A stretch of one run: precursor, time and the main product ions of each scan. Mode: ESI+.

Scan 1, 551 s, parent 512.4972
mz,intensity
123.0390,18
142.9353,15
197.0740,6
209.0750,9
228.2312,11
237.1073,10
256.2603,100
257.2641,24
267.1154,7
274.2740,10
283.2593,87
284.2632,28
311.2884,10
512.4985,98

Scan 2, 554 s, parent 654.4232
mz,intensity
123.0386,7
137.0529,6
177.0869,4
191.0666,4
197.0768,4
209.0709,3
223.0925,3
255.1194,4
279.1155,3
293.1298,3
635.4059,4
635.6525,6
651.4145,4
654.4241,100

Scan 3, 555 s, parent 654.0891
mz,intensity
123.0395,6
137.0535,4
181.0801,6
195.0950,7
197.0745,3
223.0898,5
237.1063,5
251.1231,5
253.1000,5
255.1171,5
309.1642,3
635.6420,4
635.8974,6
654.0886,100

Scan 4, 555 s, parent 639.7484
mz,intensity
123.0416,4
137.0565,9
163.0679,4
181.0805,4
197.0745,4
200.9488,7
237.1043,4
253.1047,4
283.2596,4
311.2867,4
624.6410,4
636.1479,8
637.3096,5
639.7487,100

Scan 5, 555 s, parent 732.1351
mz,intensity
123.0388,3
137.0544,2
181.0789,4
184.8847,2
197.0744,4
226.9497,4
297.1243,2
320.8578,4
387.1953,2
728.4781,3
728.9835,3
729.4578,3
730.3943,3
732.1370,100

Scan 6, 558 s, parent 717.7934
mz,intensity
123.0393,5
137.0560,2
195.0954,2
197.0733,5
209.0742,2
211.0907,2
251.1195,3
255.1161,3
267.1165,3
399.1907,2
705.4406,3
714.5245,2
715.9551,2
717.7949,100

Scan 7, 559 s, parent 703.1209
mz,intensity
123.0387,4
181.0806,4
195.0972,4
200.9471,2
226.9467,9
255.1154,3
329.1493,3
699.4591,3
699.7074,3
699.9629,3
700.4260,4
701.3698,3
701.5652,3
703.1204,100

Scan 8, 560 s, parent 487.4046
mz,intensity
123.0406,7
137.0563,3
158.9626,3
179.1012,3
181.0809,6
195.0959,3
197.0715,2
209.0765,6
223.0906,2
281.1326,3
295.1440,3
485.2711,3
485.3878,15
487.4054,100

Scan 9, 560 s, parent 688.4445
mz,intensity
123.0393,7
137.0544,4
181.0800,4
195.0962,4
252.8722,3
255.1181,3
329.1516,4
672.4162,5
685.3678,3
685.4286,7
685.4867,3
686.3721,3
686.4299,5
688.4437,100

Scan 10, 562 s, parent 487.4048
mz,intensity
123.0398,10
137.0528,5
179.0665,4
184.8895,5
197.0760,7
209.0742,6
237.1080,4
239.0881,4
267.1170,5
283.1151,4
431.3443,4
485.2285,5
485.3879,15
487.4047,100

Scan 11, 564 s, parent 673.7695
mz,intensity
121.0599,4
123.0387,6
137.0554,8
181.0796,4
183.0589,4
200.9492,13
336.9262,4
661.1622,4
661.4140,7
671.4454,4
671.5038,5
671.9199,10
672.1732,5
673.7678,100

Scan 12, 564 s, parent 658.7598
mz,intensity
123.0406,9
137.0539,4
179.1021,3
181.0796,4
184.8828,3
195.0960,5
197.0750,4
209.0753,4
251.1213,4
253.1020,3
269.1266,3
320.8604,5
639.1550,8
658.7582,100

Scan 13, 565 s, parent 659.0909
mz,intensity
123.0391,7
181.0787,4
197.0728,3
209.0760,3
252.8716,3
320.8591,4
329.1501,3
638.9037,3
639.1472,5
639.4061,4
639.6501,4
657.3521,6
657.4904,5
659.0906,100

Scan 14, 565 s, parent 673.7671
mz,intensity
123.0382,12
137.0547,9
193.0808,6
195.0933,9
197.0723,5
200.9465,18
223.0906,7
226.9491,5
237.1032,6
295.1441,5
670.4410,7
671.4769,5
672.1644,6
673.7657,100

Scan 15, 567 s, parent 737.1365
mz,intensity
123.0374,3
137.0546,2
181.0780,4
195.0976,2
197.0735,2
200.9490,2
226.9441,4
237.1052,3
329.1544,2
345.1395,2
735.3670,2
735.4601,4
735.5478,3
737.1353,100

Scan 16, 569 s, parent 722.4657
mz,intensity
123.0380,4
181.0815,4
195.0979,2
200.9485,2
211.0912,2
223.0899,3
226.9478,2
255.1121,2
267.1140,2
708.9376,2
719.4514,3
719.6926,4
720.1903,2
722.4626,100

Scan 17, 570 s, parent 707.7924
mz,intensity
123.0391,7
137.0567,2
179.0658,2
181.0778,3
183.0601,2
195.1000,2
197.0738,3
200.9490,4
211.0914,2
226.9486,2
251.1216,2
367.1628,2
704.5361,2
707.7925,100

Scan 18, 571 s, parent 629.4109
mz,intensity
123.0385,18
137.0558,13
179.0682,7
181.0798,14
193.0810,7
197.0755,11
251.1207,8
255.1158,8
267.1128,7
283.1147,6
329.1533,7
627.3942,7
627.8968,17
629.4072,100

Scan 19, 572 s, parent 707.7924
mz,intensity
123.0394,4
181.0823,2
193.0809,3
195.0974,3
200.9504,5
226.9503,2
235.1291,2
237.1058,2
295.1424,3
329.1519,3
336.9210,2
675.4238,2
675.9246,2
707.7916,100

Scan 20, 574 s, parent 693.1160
mz,intensity
123.0395,4
158.9601,4
181.0793,4
197.0741,3
226.9489,5
237.1069,3
251.1214,3
255.1141,2
277.1738,3
329.1467,3
675.4226,3
675.6728,7
675.9229,4
693.1151,100

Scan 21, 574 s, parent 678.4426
mz,intensity
123.0385,8
197.0738,5
200.9486,15
226.9479,4
336.9195,6
664.4246,6
664.6699,6
664.9158,4
675.4185,14
675.6737,15
675.9269,16
676.1813,7
676.4274,8
678.4415,100

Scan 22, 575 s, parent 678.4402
mz,intensity
123.0390,5
197.0739,3
200.9487,15
209.0759,3
329.1509,3
336.9219,3
664.6703,4
664.9164,3
675.4276,12
675.6744,15
675.9249,9
676.1747,3
676.4345,3
678.4418,100

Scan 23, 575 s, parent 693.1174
mz,intensity
123.0389,6
137.0555,4
181.0801,4
197.0741,4
209.0749,3
226.9475,4
237.1034,3
252.8671,3
255.1140,3
387.1912,3
675.6774,3
675.9222,3
691.4292,4
693.1154,100

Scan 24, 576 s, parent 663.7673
mz,intensity
123.0385,7
137.0536,3
153.0489,2
158.9605,3
181.0799,3
183.0612,2
184.8875,3
195.0961,4
197.0761,3
226.9477,6
252.8699,3
660.5134,3
661.5280,3
663.7653,100

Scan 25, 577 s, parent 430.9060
mz,intensity
90.9759,49
123.0408,17
123.0786,9
137.0541,10
153.0486,9
158.9611,100
181.0791,8
184.8843,36
191.0654,7
197.0746,18
209.0722,13
226.9482,21
255.1152,9
429.3137,14

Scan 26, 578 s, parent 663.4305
mz,intensity
123.0406,7
137.0545,3
158.9604,4
181.0803,3
197.0757,4
209.0750,4
226.9473,3
252.8703,4
320.8566,3
329.1500,4
643.1641,3
661.4343,3
661.4792,4
663.4316,100

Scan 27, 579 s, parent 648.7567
mz,intensity
123.0394,9
137.0553,5
181.0820,6
195.0957,3
197.0741,4
211.0921,3
221.1142,3
237.1034,4
311.1414,4
329.1535,4
631.6506,6
631.9020,6
632.1483,4
648.7551,100

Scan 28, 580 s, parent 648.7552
mz,intensity
123.0385,7
137.0547,5
181.0815,4
193.0836,3
195.0959,5
197.0726,5
237.1051,4
255.1190,7
329.1518,4
631.3948,8
631.6492,8
631.8932,5
632.1501,5
648.7559,100

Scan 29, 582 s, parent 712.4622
mz,intensity
123.0395,4
137.0547,2
181.0805,3
195.0941,2
197.0737,2
200.9476,2
221.1117,2
237.1048,3
251.1224,2
255.1182,2
297.1294,2
369.1830,2
709.1908,2
712.4624,100

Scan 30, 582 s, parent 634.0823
mz,intensity
123.0391,10
137.0553,7
158.9603,7
181.0805,7
226.9466,13
329.1512,13
631.3984,13
631.4807,6
631.6502,28
631.8986,19
632.1476,8
632.4026,13
632.5200,7
634.0806,100

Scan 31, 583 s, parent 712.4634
mz,intensity
123.0389,4
137.0544,3
181.0805,3
193.0816,2
195.0984,3
197.0739,2
200.9506,3
209.0743,2
237.1080,2
267.1168,2
295.1441,2
329.1511,2
709.3100,2
712.4630,100

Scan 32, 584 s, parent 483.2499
mz,intensity
123.0394,41
177.0840,15
179.0632,19
181.0815,38
183.0583,18
193.0798,22
195.0960,22
197.0765,14
209.0746,19
237.1065,26
277.1346,21
295.1470,14
481.2540,100
483.2470,15

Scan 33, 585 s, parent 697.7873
mz,intensity
123.0398,3
137.0553,3
158.9607,2
181.0798,2
195.0941,3
226.9458,4
237.1048,3
253.0989,2
295.1424,2
679.1820,10
679.4246,5
679.6829,2
695.4251,2
697.7896,100

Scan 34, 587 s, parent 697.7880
mz,intensity
123.0392,6
137.0549,4
181.0803,4
195.0966,3
209.0740,4
211.0887,3
223.0912,4
226.9463,6
237.1050,3
678.9324,4
679.1765,5
679.4279,3
679.6756,3
697.7877,100

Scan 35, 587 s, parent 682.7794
mz,intensity
123.0398,9
137.0538,4
181.0793,4
195.0941,4
197.0755,6
209.0763,3
237.1045,3
668.1686,6
668.4247,7
668.6693,4
679.1805,7
679.4339,10
680.4539,3
682.7787,100

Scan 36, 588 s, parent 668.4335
mz,intensity
123.0386,7
181.0787,5
193.0800,3
195.0978,4
197.0741,5
209.0733,3
226.9470,6
237.1042,4
255.1182,3
329.1508,4
666.4391,3
666.6883,4
666.9308,4
668.4365,100

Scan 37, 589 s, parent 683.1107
mz,intensity
123.0392,8
137.0566,3
181.0834,3
221.1136,3
255.1166,3
291.1541,2
311.1343,2
329.1543,3
667.9213,4
668.4199,4
679.6823,2
681.3478,3
681.4662,3
683.1121,100

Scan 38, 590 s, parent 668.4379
mz,intensity
123.0400,7
137.0542,7
181.0795,6
197.0741,5
200.9468,6
209.0729,3
226.9467,6
237.1058,4
255.1133,4
311.1404,5
635.1569,4
666.4389,4
666.6850,7
668.4383,100

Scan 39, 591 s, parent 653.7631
mz,intensity
123.0384,8
137.0562,3
226.9485,3
237.1062,4
255.1158,5
295.1450,3
329.1527,4
634.9016,7
635.1530,12
635.4070,5
635.6559,4
651.3182,3
651.4048,3
653.7622,100

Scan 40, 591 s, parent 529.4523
mz,intensity
90.9756,3
123.0397,5
137.0549,3
158.9615,3
179.0660,4
181.0807,3
193.0801,3
200.9480,2
209.0730,3
221.1104,2
237.1069,3
527.2740,3
527.4347,21
529.4506,100

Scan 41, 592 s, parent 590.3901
mz,intensity
123.0395,8
137.0512,3
181.0801,3
183.0581,3
193.0770,3
209.0750,4
211.0913,3
237.1046,4
252.8717,5
255.1170,4
529.4510,4
587.5403,100
588.5424,39
590.3906,45

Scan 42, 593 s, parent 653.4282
mz,intensity
123.0391,20
163.0719,6
181.0777,5
184.8809,5
195.0959,6
226.9468,6
235.1298,6
251.1219,7
295.1412,7
309.1588,5
325.1566,5
349.1913,5
635.4027,6
653.4277,100

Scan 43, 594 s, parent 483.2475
mz,intensity
123.0388,49
165.0845,19
179.0647,27
181.0790,44
193.0789,26
195.0953,29
209.0744,20
223.0899,23
235.1285,19
237.1041,32
255.1175,20
295.1469,20
481.2548,100
483.2437,24

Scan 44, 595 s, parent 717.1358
mz,intensity
123.0396,5
137.0526,3
181.0811,3
193.0783,2
197.0757,3
237.1059,3
669.3895,5
670.3987,5
702.3902,5
704.6957,3
714.2197,3
715.4482,4
715.5831,4
717.1346,100

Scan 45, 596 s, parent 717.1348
mz,intensity
123.0394,3
181.0826,4
197.0737,3
255.1171,3
669.3887,5
670.3978,4
702.3934,4
704.9471,3
714.2168,3
714.4640,3
715.3455,3
715.4492,4
715.5791,4
717.1337,100

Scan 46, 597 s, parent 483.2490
mz,intensity
123.0397,39
137.0537,18
165.0495,15
179.0626,17
181.0787,30
193.0805,23
195.0964,24
209.0757,17
223.0900,15
235.1245,23
237.1062,29
281.1325,16
295.1454,17
481.2544,100

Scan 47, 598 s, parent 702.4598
mz,intensity
123.0394,7
137.0526,3
197.0751,4
226.9474,11
253.1008,3
682.4304,5
682.6847,4
682.9326,5
683.4373,3
698.9776,15
699.4785,13
699.5347,4
699.9807,6
702.4605,100

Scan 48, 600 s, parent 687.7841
mz,intensity
123.0391,6
181.0827,5
195.0964,4
226.9485,6
237.1040,4
255.1163,4
329.1532,4
671.4226,3
671.6735,7
671.9289,7
672.1819,4
685.4235,9
685.5649,7
687.7852,100

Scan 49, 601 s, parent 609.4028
mz,intensity
123.0389,9
137.0560,5
179.0620,4
181.0811,6
195.0946,5
197.0746,5
200.9486,34
209.0755,5
223.0915,4
237.1065,4
293.1305,4
607.3943,4
607.8984,5
609.4020,100

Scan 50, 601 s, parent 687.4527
mz,intensity
123.0395,11
137.0541,6
195.0959,4
197.0747,5
237.1074,5
329.1488,6
369.1843,4
385.1800,4
671.6763,5
685.3498,5
685.4326,7
685.5607,7
685.6336,5
687.4498,100

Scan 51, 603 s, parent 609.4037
mz,intensity
123.0394,9
137.0554,7
181.0803,5
193.0805,3
195.0956,3
200.9485,28
237.1046,4
251.1212,4
295.1480,3
307.1452,4
323.1411,3
336.9210,4
607.4135,3
609.4023,100

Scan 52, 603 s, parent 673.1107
mz,intensity
123.0400,9
181.0801,8
195.0942,4
200.9487,13
237.1073,5
253.1009,4
329.1505,7
336.9222,6
669.9514,5
670.4455,8
671.3752,15
671.4226,10
671.5473,10
673.1098,100

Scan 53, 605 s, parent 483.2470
mz,intensity
123.0392,67
137.0541,17
181.0823,25
193.0805,26
195.0958,18
209.0753,14
221.1092,21
223.0914,28
235.1263,32
237.1061,38
293.1692,18
295.1425,20
481.2558,100
483.2416,22

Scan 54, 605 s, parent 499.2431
mz,intensity
90.9754,58
123.0396,67
137.0538,28
158.9609,100
179.0638,23
179.1028,37
181.0799,59
195.0959,23
197.0759,27
226.9472,29
237.1054,51
255.1175,24
295.1461,33
497.2239,22

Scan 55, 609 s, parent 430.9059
mz,intensity
90.9755,49
123.0386,28
158.9608,100
181.0824,13
184.8878,15
197.0777,9
209.0728,20
223.0864,8
226.9461,43
255.1171,10
321.1249,7
375.2135,7
428.2242,9
429.3082,22

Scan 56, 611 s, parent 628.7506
mz,intensity
123.0393,7
137.0553,3
181.0802,6
193.0799,3
195.0958,3
197.0751,3
209.0727,3
223.0929,2
237.1040,3
251.1188,3
255.1166,4
329.1536,5
341.1512,2
628.7509,100

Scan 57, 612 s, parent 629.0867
mz,intensity
123.0391,5
137.0552,3
181.0803,5
193.0813,2
209.0773,3
237.1057,3
255.1184,3
267.1167,2
309.1669,2
313.1576,3
329.1552,3
627.4064,2
627.5239,10
629.0862,100

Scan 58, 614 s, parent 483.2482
mz,intensity
123.0386,45
137.0547,26
179.0639,33
181.0818,40
193.0791,27
195.0971,26
197.0750,29
209.0749,32
223.0916,23
235.1274,22
237.1039,30
295.1472,25
481.2565,100
483.2462,31

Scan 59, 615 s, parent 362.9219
mz,intensity
90.9750,100
123.0404,7
158.9623,63
184.8874,7
193.0804,15
221.1113,7
226.9506,25
275.1555,14
295.1138,8
305.2055,8
307.1412,20
361.1555,12
361.2267,24
361.2651,26

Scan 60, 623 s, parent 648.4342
mz,intensity
123.0399,4
137.0556,2
181.0842,2
183.0637,2
197.0753,3
209.0769,1
255.1194,2
329.1539,2
341.1554,2
345.1455,2
645.3389,2
645.5331,3
646.5381,2
648.4338,100

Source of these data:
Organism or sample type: Mus musculus
Instrument: maXis
Preparation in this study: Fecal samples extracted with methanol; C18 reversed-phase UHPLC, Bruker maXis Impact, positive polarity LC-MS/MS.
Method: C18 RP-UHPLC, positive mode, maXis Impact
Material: feces
Extract: methanol
Data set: SEED Mouse Fecal
Accession: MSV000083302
